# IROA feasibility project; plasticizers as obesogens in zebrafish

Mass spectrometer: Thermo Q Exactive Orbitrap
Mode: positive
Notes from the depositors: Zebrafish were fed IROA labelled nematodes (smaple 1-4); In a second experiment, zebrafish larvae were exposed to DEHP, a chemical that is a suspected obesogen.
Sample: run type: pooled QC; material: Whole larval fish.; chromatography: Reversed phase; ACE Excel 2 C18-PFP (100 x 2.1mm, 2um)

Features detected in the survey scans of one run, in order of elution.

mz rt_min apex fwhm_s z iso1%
353.144 12.87 4.2e4 16 1 31
245.150 12.88 3.8e4 20 - -
200.201 12.88 1.2e5 3 1 12
249.110 12.88 9.4e4 3 1 14
209.154 12.88 4.3e4 4 - -
338.289 12.88 3.9e4 3 - -
155.106 12.89 3.9e4 6 - -
227.128 12.89 1.2e5 3 1 16
227.164 12.89 1.0e5 3 1 13
79.018 12.90 1.5e5 3 - -
251.164 12.91 2.5e5 3 1 15
89.507 12.91 6.2e4 3 - -
231.158 12.91 5.2e4 3 1 16
299.220 12.92 1.3e5 3 1 17
277.237 12.92 1.2e5 3 1 19
288.289 12.92 5.9e4 3 1 19
253.141 12.92 5.3e4 3 1 14
167.107 12.92 4.1e4 3 - -
294.263 12.92 1.2e5 3 1 16
88.023 12.94 9.7e4 19 - -
528.409 12.95 5.4e4 8 1 34
185.153 12.95 9.3e4 7 - -
265.179 12.95 9.1e4 3 1 18
90.507 12.95 4.7e4 4 - -
258.279 12.96 1.4e5 3 1 18
339.250 12.97 3.0e5 3 1 20
317.268 12.97 2.2e5 3 1 19
219.138 12.97 1.4e5 3 2 21
263.236 12.97 6.4e4 3 1 22
79.018 12.97 1.4e5 1 - -
334.294 12.97 1.2e5 3 1 19
89.507 12.97 6.0e4 1 - -
656.492 12.97 4.4e4 4 1 38
484.382 12.98 1.0e5 6 1 30
250.238 12.98 7.1e4 3 1 17
233.210 12.99 2.9e5 3 1 13
223.169 12.99 4.9e4 35 - -
215.163 12.99 6.4e4 3 1 11
127.111 12.99 4.3e4 3 - -
107.070 12.99 4.0e4 3 - -
200.201 13.00 4.5e4 3 - -
241.107 13.00 7.7e4 2 1 17
233.190 13.01 1.3e5 3 1 17
90.507 13.01 4.4e4 10 - -
441.360 13.01 3.7e4 6 - -
170.056 13.02 3.5e4 2 - -
227.200 13.02 7.6e4 3 1 9
440.358 13.03 1.6e5 6 - -
307.188 13.04 6.7e4 22 1 21
256.264 13.04 5.1e4 4 1 19
281.172 13.05 5.4e4 3 - -
160.133 13.05 6.2e4 3 - -
379.303 13.06 5.9e4 5 1 22
89.507 13.06 5.9e4 4 - -
396.332 13.07 2.2e5 6 1 24
401.288 13.07 8.2e4 5 1 20
82.537 13.07 9.1e4 29 - -
197.190 13.07 7.2e4 11 1 17
162.076 13.08 9.3e4 3 - -
457.203 13.08 3.4e4 3 1 26
179.107 13.11 3.0e5 3 1 13
79.018 13.11 1.4e5 9 - -
252.196 13.11 5.6e4 3 1 13
335.279 13.12 1.4e5 6 1 19
352.304 13.12 2.6e5 6 1 21
79.018 13.13 1.2e5 3 - -
89.507 13.13 5.7e4 3 - -
141.091 13.13 4.9e4 3 - -
357.261 13.13 1.2e5 6 1 19
213.185 13.13 6.2e4 4 1 14
295.190 13.14 3.0e5 3 1 20
317.172 13.14 1.6e5 3 1 17
217.122 13.14 1.2e5 5 1 13
197.153 13.15 1.7e5 3 1 13
214.253 13.15 1.1e5 4 1 19
89.506 13.16 5.7e4 1 - -
484.382 13.16 5.8e4 3 1 28
308.279 13.17 2.3e5 6 1 18
313.233 13.17 2.3e5 6 1 17
291.253 13.17 1.9e5 5 1 18
89.506 13.18 5.3e4 3 - -
79.018 13.19 1.1e5 3 - -
289.178 13.19 3.6e4 3 1 19
163.075 13.20 6.6e4 3 - -
221.117 13.20 5.8e4 3 1 14
90.507 13.20 4.8e4 19 - -
440.358 13.21 9.1e4 3 1 27
105.033 13.21 4.9e4 3 - -
253.179 13.21 6.9e4 3 - -
79.018 13.22 1.1e5 2 - -
84.044 13.23 3.9e4 294 - -
269.209 13.24 1.9e5 6 1 16
89.506 13.24 5.2e4 2 - -
264.253 13.24 4.3e4 5 1 15
247.226 13.24 1.2e5 5 1 18
107.049 13.24 9.6e4 3 - -
205.122 13.24 8.6e4 3 1 15
149.059 13.24 8.4e4 3 1 13
323.159 13.24 3.6e4 3 1 20
396.332 13.26 1.2e5 3 1 28
401.288 13.26 4.3e4 4 1 26
315.252 13.27 3.5e4 3 - -
89.507 13.28 5.3e4 3 - -
193.123 13.28 3.9e4 3 1 13
297.242 13.28 3.9e4 3 - -
70.013 13.29 1.0e5 2 - -
259.189 13.30 7.2e4 3 1 18
315.194 13.31 4.4e4 3 1 23
267.172 13.32 3.7e4 3 - -
357.261 13.32 6.3e4 4 1 24
255.232 13.32 4.8e4 3 - -
352.304 13.32 1.6e5 4 1 20
335.279 13.32 7.9e4 4 1 19
70.013 13.33 1.1e5 4 - -
79.018 13.33 1.0e5 2 - -
89.507 13.33 4.8e4 1 - -
129.070 13.34 4.9e4 3 - -
88.023 13.34 7.2e4 40 - -
221.117 13.35 1.1e5 3 1 16
193.123 13.35 3.9e4 3 1 16
89.506 13.36 5.2e4 2 - -
79.018 13.36 1.1e5 10 - -
383.165 13.37 8.3e4 3 1 21
313.234 13.37 1.4e5 4 1 19
308.279 13.37 1.4e5 4 1 20
88.076 13.37 1.2e5 2 - -
291.253 13.37 1.2e5 4 1 18
322.272 13.37 4.2e4 2 - -
89.506 13.38 4.6e4 1 - -
267.172 13.39 2.3e5 3 1 13
289.154 13.39 5.6e4 3 - -
178.568 13.40 8.3e4 3 2 23
142.948 13.40 3.5e4 152 - -
149.059 13.41 7.2e4 3 1 12
121.028 13.41 3.8e4 3 - -
70.013 13.43 1.1e5 8 - -
200.201 13.45 9.9e4 3 1 15
88.076 13.45 1.2e5 11 - -
396.333 13.45 1.1e5 3 1 30
401.287 13.45 3.7e4 3 1 28
127.111 13.45 3.5e4 4 - -
322.271 13.47 3.6e4 3 - -
182.190 13.48 4.9e4 3 1 14
89.507 13.48 4.8e4 5 - -
85.101 13.48 4.6e4 3 - -
269.209 13.48 1.9e5 5 1 17
247.226 13.49 8.4e4 5 1 22
81.521 13.49 3.4e5 2 - -
90.507 13.50 3.9e4 2 - -
85.076 13.51 4.6e4 1 - -
185.153 13.51 1.1e5 3 1 11
167.142 13.51 4.9e4 3 1 17
70.013 13.52 8.9e4 3 - -
335.279 13.53 2.9e5 3 1 19
357.261 13.53 2.2e5 3 1 19
249.184 13.53 9.0e4 3 1 16
355.224 13.53 4.7e4 3 1 20
211.169 13.53 3.7e4 32 - -
181.064 13.53 3.5e4 3 - -
90.507 13.53 4.2e4 4 - -
81.521 13.54 3.5e5 2 - -
79.018 13.54 8.0e4 1 - -
167.034 13.54 3.0e5 3 1 9
89.507 13.56 4.4e4 4 - -
70.013 13.56 7.9e4 20 - -
155.070 13.56 7.6e4 3 - -
322.293 13.57 4.2e4 8 1 17
149.059 13.58 1.3e5 3 1 13
315.122 13.58 4.4e4 3 1 19
337.103 13.58 3.0e5 3 1 18
322.271 13.58 8.0e4 3 1 22
228.269 13.59 1.9e5 8 1 18
229.143 13.59 7.6e4 3 - -
282.279 13.59 7.5e4 3 1 22
251.124 13.59 4.0e4 3 - -
79.018 13.59 8.7e4 5 - -
366.320 13.59 3.4e4 8 1 23
81.521 13.60 3.5e5 5 - -
199.169 13.60 1.9e5 3 1 11
181.159 13.61 5.3e4 4 - -
89.506 13.61 5.2e4 4 - -
444.307 13.62 9.6e4 3 1 26
437.205 13.62 7.8e4 2 1 15
430.293 13.62 4.6e4 3 1 21
457.301 13.62 7.1e4 2 1 23
90.507 13.62 4.0e4 5 - -
271.227 13.63 6.7e4 2 1 16
324.286 13.65 2.9e5 3 1 19
79.018 13.65 8.1e4 3 - -
107.070 13.66 3.7e4 3 - -
247.226 13.66 3.4e5 3 1 17
264.253 13.66 1.1e5 3 1 17
89.506 13.68 3.9e4 2 - -
153.127 13.68 3.9e4 3 - -
117.070 13.68 4.1e4 2 - -
159.138 13.68 4.0e4 5 - -
251.128 13.70 4.7e4 3 1 16
79.018 13.71 7.5e4 2 - -
81.521 13.72 2.7e5 1 - -
258.279 13.72 2.3e5 4 1 18
